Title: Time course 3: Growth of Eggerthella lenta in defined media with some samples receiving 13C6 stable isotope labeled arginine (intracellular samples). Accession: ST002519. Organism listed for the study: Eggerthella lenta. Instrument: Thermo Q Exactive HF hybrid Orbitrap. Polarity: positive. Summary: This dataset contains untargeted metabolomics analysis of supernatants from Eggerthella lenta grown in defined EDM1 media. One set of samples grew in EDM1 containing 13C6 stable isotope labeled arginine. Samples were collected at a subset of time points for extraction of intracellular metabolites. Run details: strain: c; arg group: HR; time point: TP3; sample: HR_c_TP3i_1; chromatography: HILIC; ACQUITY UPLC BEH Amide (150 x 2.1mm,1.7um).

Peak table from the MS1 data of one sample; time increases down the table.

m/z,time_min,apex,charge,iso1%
242.011,2.04,5.4e4,-,-
99.969,2.04,5.1e4,-,-
164.107,2.04,4.6e4,-,-
214.150,2.05,2.2e5,-,-
169.977,2.06,1.4e5,-,-
520.334,2.06,9.3e4,-,-
228.008,2.06,6.5e4,-,-
141.991,2.06,5.4e4,-,-
157.952,2.06,4.8e4,-,-
560.328,2.06,4.4e4,-,-
232.137,2.07,3.6e5,-,-
276.897,2.07,2.3e5,-,-
196.184,2.07,1.0e5,-,-
160.949,2.07,9.0e4,-,-
363.790,2.07,8.8e4,-,-
302.305,2.07,5.7e4,-,-
212.165,2.07,5.5e4,-,-
73.084,2.07,4.6e4,-,-
194.159,2.07,4.0e4,-,-
130.967,2.08,4.3e5,-,-
197.980,2.08,3.0e5,-,-
297.918,2.08,1.2e5,-,-
214.060,2.08,1.2e5,-,-
139.999,2.08,1.1e5,-,-
298.916,2.08,8.5e4,-,-
105.070,2.08,5.7e4,-,-
214.205,2.08,5.2e4,-,-
110.060,2.08,4.7e4,-,-
176.960,2.09,3.7e5,-,-
258.886,2.09,2.7e5,-,-
316.903,2.09,2.6e5,-,-
214.070,2.09,2.6e5,-,-
141.952,2.09,2.1e5,-,-
203.971,2.09,2.0e5,-,-
131.163,2.09,1.8e5,-,-
241.002,2.09,1.8e5,-,-
275.876,2.09,1.5e5,-,-
404.817,2.09,1.4e5,-,-
198.979,2.09,1.3e5,-,-
156.954,2.09,9.3e4,-,-
153.983,2.09,9.2e4,-,-
103.087,2.09,8.4e4,-,-
99.014,2.09,7.8e4,-,-
140.967,2.09,6.6e4,-,-
77.999,2.09,5.1e4,-,-
314.908,2.09,5.1e4,-,-
355.933,2.09,4.5e4,-,-
96.961,2.10,1.8e5,-,-
314.306,2.10,8.1e4,-,-
564.360,2.10,7.1e4,-,-
237.232,2.10,6.9e4,-,-
272.903,2.10,6.6e4,-,-
118.123,2.10,4.8e4,-,-
233.141,2.10,4.7e4,-,-
343.212,2.10,4.6e4,-,-
215.150,2.10,4.2e4,-,-
313.144,2.10,4.1e4,-,-
182.976,2.11,2.1e5,-,-
101.107,2.11,1.5e5,-,-
180.160,2.11,1.1e5,-,-
196.188,2.11,5.8e4,-,-
148.097,2.11,4.1e4,-,-
214.036,2.12,1.8e5,-,-
85.076,2.12,1.2e5,-,-
233.121,2.12,5.7e4,-,-
141.929,2.12,5.2e4,-,-
302.269,2.13,1.9e5,-,-
134.081,2.13,1.6e5,-,-
285.290,2.14,7.3e4,-,-
106.086,2.14,6.9e4,-,-
99.969,2.14,6.1e4,-,-
400.343,2.14,5.7e4,-,-
218.091,2.14,5.4e4,-,-
127.087,2.14,4.4e4,-,-
145.097,2.16,2.5e5,-,-
214.112,2.16,2.3e5,-,-
198.196,2.16,9.4e4,-,-
196.119,2.16,7.3e4,-,-
196.152,2.16,5.7e4,-,-
182.969,2.16,5.5e4,-,-
402.358,2.16,4.2e4,-,-
215.036,2.16,4.2e4,-,-
286.213,2.17,2.1e5,1,19
214.144,2.17,2.0e5,-,-
274.274,2.17,1.8e5,1,21
369.384,2.17,1.1e5,-,-
100.039,2.17,4.3e4,-,-
438.379,2.17,4.1e4,-,-
214.150,2.18,2.5e5,-,-
176.144,2.18,4.6e4,-,-
213.867,2.18,3.9e4,-,-
74.079,2.19,5.1e4,-,-
99.014,2.19,8.6e4,-,-
196.187,2.19,6.6e4,-,-
214.049,2.19,6.3e4,-,-
144.993,2.19,4.0e4,-,-
73.076,2.20,2.4e5,-,-
218.122,2.20,7.1e4,-,-
183.001,2.20,6.9e4,-,-
341.244,2.20,6.0e4,-,-
272.903,2.20,5.9e4,-,-
371.316,2.20,5.7e4,-,-
434.822,2.20,5.0e4,-,-
219.048,2.20,4.8e4,-,-
309.895,2.20,4.5e4,-,-
260.151,2.20,4.5e4,-,-
88.968,2.20,3.9e4,-,-
124.076,2.21,1.2e5,-,-
209.946,2.21,6.4e4,-,-
366.798,2.21,4.9e4,-,-
223.054,2.21,4.6e4,-,-
111.522,2.21,4.0e4,-,-
141.954,2.22,2.2e5,-,-
139.994,2.22,6.3e4,-,-
100.932,2.23,2.9e5,-,-
214.119,2.23,1.6e5,-,-
115.964,2.23,1.1e5,-,-
144.977,2.23,1.0e5,-,-
200.075,2.23,4.3e4,-,-
111.055,2.23,4.2e4,-,-
141.990,2.25,8.7e4,-,-
182.969,2.25,6.4e4,-,-
248.863,2.25,4.9e4,-,-
126.128,2.25,4.4e4,-,-
316.321,2.25,4.7e5,1,23
198.177,2.25,2.5e5,-,-
214.064,2.25,1.2e5,-,-
331.916,2.25,8.5e4,-,-
345.037,2.25,6.3e4,-,-
182.154,2.25,5.5e4,-,-
341.353,2.25,4.4e4,-,-
181.015,2.25,4.3e4,-,-
214.147,2.26,2.9e5,1,12
538.723,2.26,1.1e5,-,-
435.820,2.26,7.2e4,-,-
140.967,2.26,6.5e4,-,-
405.824,2.26,5.8e4,-,-
432.823,2.26,4.2e4,-,-
178.036,2.26,3.9e4,-,-
154.123,2.27,6.9e4,-,-
60.045,2.29,6.0e5,-,-
231.130,2.29,6.5e4,-,-
114.935,2.30,4.5e4,-,-
304.902,2.30,4.2e4,-,-
196.161,2.31,2.4e5,-,-
196.180,2.31,2.2e5,-,-
208.170,2.31,6.2e4,-,-
246.243,2.31,4.3e4,-,-
198.177,2.32,2.6e5,-,-
449.815,2.32,5.6e4,-,-
430.390,2.33,2.8e5,1,28
214.112,2.33,1.8e5,-,-
99.014,2.33,1.1e5,-,-
198.196,2.33,8.3e4,-,-
184.134,2.33,5.0e4,-,-
77.999,2.33,4.8e4,-,-
258.886,2.33,4.7e4,-,-
462.147,2.33,3.9e4,-,-
332.316,2.34,4.4e5,1,25
353.911,2.34,3.7e5,-,-
182.191,2.34,1.8e5,-,-
197.168,2.34,1.1e5,-,-
196.206,2.34,8.2e4,-,-
74.094,2.34,6.2e4,-,-
197.001,2.34,6.2e4,-,-
209.946,2.34,5.8e4,-,-
140.967,2.34,5.6e4,-,-
228.160,2.34,5.2e4,-,-
237.232,2.34,4.2e4,-,-
182.022,2.34,4.1e4,-,-
168.920,2.34,4.0e4,-,-
143.154,2.34,3.9e4,-,-
313.321,2.35,2.4e5,1,26
312.884,2.35,2.0e5,-,-
394.353,2.35,4.7e4,-,-
213.974,2.35,4.6e4,-,-
206.067,2.35,4.4e4,-,-
113.035,2.36,9.8e4,-,-
196.120,2.36,6.8e4,-,-
141.929,2.36,6.7e4,-,-
351.916,2.36,4.5e4,-,-
358.368,2.37,7.8e4,-,-
330.895,2.37,5.6e4,-,-
316.212,2.40,2.3e5,-,-
214.127,2.40,6.7e4,-,-
99.014,2.40,6.5e4,-,-
110.522,2.40,6.5e4,-,-
73.084,2.40,5.7e4,-,-
194.118,2.40,5.5e4,-,-
106.050,2.40,4.3e4,-,-
214.057,2.41,7.1e4,-,-
99.969,2.41,5.4e4,-,-
98.014,2.41,4.9e4,-,-
130.162,2.41,4.2e4,-,-
138.092,2.42,3.2e5,1,16
214.149,2.42,3.1e5,1,10
197.168,2.42,8.7e4,-,-
214.212,2.42,4.5e4,-,-
155.154,2.43,8.8e4,-,-
234.115,2.43,5.0e4,-,-
140.967,2.45,5.7e4,-,-
155.118,2.45,4.5e4,-,-
270.316,2.46,2.5e5,1,23
204.105,2.46,1.1e5,-,-
99.014,2.46,6.3e4,-,-
178.036,2.46,4.7e4,-,-
330.337,2.46,4.2e4,-,-
197.092,2.46,4.1e4,-,-
182.977,2.47,2.1e5,-,-
96.961,2.47,1.3e5,-,-
190.090,2.47,8.6e4,-,-
99.969,2.47,7.1e4,-,-
90.507,2.47,4.9e4,-,-
131.156,2.47,4.7e4,-,-
379.249,2.48,6.0e4,-,-
198.174,2.48,5.1e4,-,-
109.023,2.48,4.8e4,-,-
193.106,2.48,4.1e4,-,-
206.067,2.48,4.1e4,-,-
272.903,2.49,4.9e4,-,-
184.206,2.50,9.2e4,-,-
285.290,2.50,5.3e5,1,15
198.177,2.50,2.7e5,-,-
210.185,2.50,4.9e4,-,-
212.212,2.50,4.0e4,-,-
103.131,2.50,3.9e4,-,-
271.275,2.51,3.2e5,1,17
115.964,2.51,1.2e5,-,-
357.824,2.51,4.8e4,-,-
144.976,2.52,9.5e4,-,-
218.091,2.52,5.6e4,-,-
227.220,2.52,4.8e4,-,-
464.723,2.53,5.4e4,-,-
214.033,2.54,3.0e5,-,-
214.071,2.54,2.7e5,-,-
214.052,2.54,6.5e4,-,-
106.050,2.54,5.7e4,-,-
401.262,2.54,4.9e4,-,-
121.065,2.54,4.5e4,-,-
363.790,2.54,4.3e4,-,-
184.540,2.54,4.3e4,-,-
119.975,2.54,4.1e4,-,-
144.977,2.55,8.1e4,-,-
141.928,2.55,6.9e4,-,-
444.369,2.55,5.2e4,-,-
73.084,2.55,4.7e4,-,-
228.269,2.56,9.4e4,-,-
246.243,2.56,8.2e4,-,-
407.824,2.56,5.6e4,-,-
99.014,2.56,5.4e4,-,-
231.103,2.56,5.2e4,-,-
330.301,2.56,5.2e4,-,-
214.145,2.57,3.0e5,-,-
320.884,2.57,3.9e4,-,-
214.977,2.58,8.8e4,-,-
213.207,2.58,7.7e4,-,-
141.990,2.58,6.8e4,-,-
183.032,2.58,5.9e4,-,-
201.976,2.58,5.5e4,-,-
385.379,2.59,1.1e5,-,-
302.289,2.59,9.9e4,-,-
187.981,2.59,4.3e4,-,-
214.061,2.60,6.8e4,-,-
183.003,2.60,4.2e4,-,-
214.112,2.61,2.0e5,-,-
198.196,2.61,7.2e4,-,-
214.033,2.62,2.9e5,1,13
196.161,2.62,2.2e5,-,-
196.120,2.62,8.1e4,-,-
213.976,2.62,4.4e4,-,-
176.960,2.62,4.0e4,-,-
182.940,2.63,7.2e4,-,-
234.115,2.63,5.4e4,-,-
72.071,2.64,4.5e4,-,-
301.285,2.65,4.7e5,-,-
332.297,2.65,6.2e4,-,-
228.008,2.65,5.5e4,-,-
438.380,2.65,5.4e4,-,-
178.035,2.65,5.3e4,-,-
184.989,2.66,1.1e5,-,-
214.131,2.66,6.2e4,-,-
152.107,2.66,5.0e4,-,-
181.015,2.66,3.9e4,-,-
183.985,2.66,1.3e5,-,-
144.989,2.66,9.9e4,-,-
84.045,2.66,4.9e4,-,-
146.097,2.66,4.6e4,-,-
126.128,2.66,4.3e4,-,-
432.823,2.66,4.0e4,-,-
116.143,2.67,1.2e5,-,-
416.337,2.67,1.1e5,-,-
197.168,2.67,1.0e5,-,-
233.122,2.67,6.5e4,-,-
199.996,2.67,6.2e4,-,-
228.232,2.67,5.8e4,-,-
191.962,2.67,5.7e4,-,-
327.337,2.67,5.4e4,-,-
423.275,2.67,5.3e4,-,-
227.995,2.67,5.0e4,-,-
131.163,2.67,4.4e4,-,-
141.971,2.67,4.3e4,-,-
214.036,2.68,1.7e5,-,-
196.181,2.69,2.3e5,-,-
116.975,2.69,9.7e4,-,-
215.105,2.69,9.6e4,-,-
99.014,2.69,8.4e4,-,-
155.986,2.69,7.7e4,-,-
335.931,2.69,7.5e4,-,-
214.122,2.69,6.5e4,-,-
277.860,2.69,5.6e4,-,-
158.969,2.69,5.4e4,-,-
194.980,2.69,4.9e4,-,-
294.905,2.69,4.8e4,-,-
77.999,2.69,4.6e4,-,-
494.812,2.69,4.6e4,-,-
343.212,2.69,4.1e4,-,-
146.027,2.69,4.0e4,-,-
438.835,2.70,1.8e5,-,-
292.904,2.70,1.2e5,-,-
178.975,2.70,1.2e5,-,-
230.248,2.70,4.2e4,-,-
274.122,2.70,4.1e4,-,-
196.117,2.71,5.3e4,-,-
410.840,2.71,4.7e4,-,-
74.094,2.71,4.5e4,-,-
135.102,2.71,3.9e4,-,-
333.931,2.72,1.3e5,-,-
157.170,2.72,7.1e4,-,-
440.835,2.72,6.1e4,-,-
538.760,2.72,4.0e4,-,-
357.348,2.73,3.6e5,1,17
200.237,2.73,2.7e5,1,17
196.154,2.73,1.1e5,-,-
197.168,2.73,8.8e4,-,-
214.138,2.73,5.3e4,-,-
214.204,2.73,4.6e4,-,-
182.190,2.75,2.0e5,-,-
97.965,2.75,4.0e4,-,-
198.177,2.76,2.6e5,-,-
272.186,2.76,4.9e4,-,-
214.127,2.76,4.8e4,-,-
244.191,2.76,4.8e4,-,-
146.097,2.76,4.5e4,-,-
144.975,2.77,7.7e4,-,-
84.045,2.77,5.9e4,-,-
99.969,2.77,5.7e4,-,-
80.050,2.77,5.1e4,-,-
109.023,2.77,4.6e4,-,-
218.091,2.77,4.3e4,-,-
176.074,2.79,1.4e5,-,-
302.269,2.79,1.3e5,-,-
198.196,2.79,8.6e4,-,-
405.824,2.79,5.0e4,-,-
126.128,2.79,4.4e4,-,-
144.950,2.79,3.9e4,-,-
99.014,2.80,8.5e4,-,-
309.896,2.80,4.5e4,-,-
214.149,2.81,2.6e5,-,-
214.067,2.81,2.5e5,-,-
196.150,2.81,6.1e4,-,-
141.991,2.81,5.7e4,-,-
183.032,2.81,5.0e4,-,-
200.074,2.81,5.0e4,-,-
336.311,2.81,4.6e4,-,-
146.118,2.83,6.2e4,-,-
75.094,2.83,4.1e4,-,-
299.306,2.84,3.4e5,1,22
196.117,2.84,5.9e4,-,-
183.001,2.84,5.6e4,-,-
214.057,2.85,1.2e5,-,-
214.029,2.86,2.1e5,-,-
431.824,2.86,5.1e4,-,-
77.039,2.87,6.5e5,-,-
214.071,2.87,3.6e5,-,-
196.184,2.87,1.1e5,-,-
144.976,2.87,8.1e4,-,-
182.998,2.87,7.9e4,-,-
140.967,2.87,6.5e4,-,-
182.970,2.87,6.1e4,-,-
217.098,2.87,6.0e4,-,-
277.860,2.87,6.0e4,-,-
230.248,2.87,5.6e4,-,-
221.994,2.87,4.8e4,-,-
214.130,2.87,4.7e4,-,-
121.065,2.87,4.7e4,-,-
106.050,2.87,4.6e4,-,-
432.823,2.87,4.3e4,-,-
260.259,2.87,4.3e4,-,-
77.999,2.87,4.2e4,-,-
434.822,2.87,3.9e4,-,-
154.123,2.87,3.9e4,-,-
182.977,2.88,1.8e5,-,-
231.103,2.88,5.5e4,-,-
198.177,2.89,2.9e5,-,-
214.036,2.89,1.7e5,-,-
320.884,2.89,4.9e4,-,-
136.112,2.89,9.2e4,-,-
119.975,2.91,4.0e4,-,-
218.212,2.91,1.4e5,-,-
407.824,2.91,4.3e4,-,-
